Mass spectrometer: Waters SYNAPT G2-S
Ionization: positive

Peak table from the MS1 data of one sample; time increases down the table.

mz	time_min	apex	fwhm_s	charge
190.141	9.99	3.3e2	13	-
741.300	9.99	3.0e2	24	-
844.385	9.99	3.0e2	10	-
193.049	9.99	2.7e2	11	-
439.166	10.01	5.7e2	55	-
277.066	10.01	5.1e2	62	-
329.099	10.01	4.5e2	13	-
374.336	10.01	4.2e2	23	-
580.286	10.01	3.8e2	39	1
429.082	10.01	3.5e2	36	-
615.198	10.01	3.4e2	14	-
292.123	10.01	3.0e2	7	-
416.152	10.04	3.2e2	7	-
133.062	10.04	2.9e2	25	-
415.076	10.06	3.7e2	21	-
222.072	10.06	3.5e2	15	-
461.196	10.06	3.4e2	34	-
792.656	10.06	3.3e2	11	-
357.092	10.06	3.2e2	44	-
295.169	10.06	3.0e2	12	-
171.056	10.06	2.9e2	29	-
353.211	10.06	2.8e2	13	-
413.260	10.08	5.4e2	40	-
488.197	10.08	4.8e2	27	-
468.382	10.08	4.8e2	15	-
490.152	10.08	3.9e2	55	-
186.071	10.10	5.1e2	22	-
422.190	10.10	4.3e2	18	-
389.390	10.10	4.2e2	35	-
526.423	10.10	3.6e2	58	-
588.200	10.10	3.4e2	30	-
311.165	10.10	3.4e2	19	-
275.089	10.10	3.2e2	10	-
389.103	10.10	2.9e2	20	-
309.039	10.11	4.4e2	36	-
341.013	10.11	3.8e2	50	-
670.262	10.11	3.5e2	26	-
466.225	10.11	3.4e2	30	-
280.113	10.11	3.0e2	15	-
346.199	10.11	2.9e2	9	-
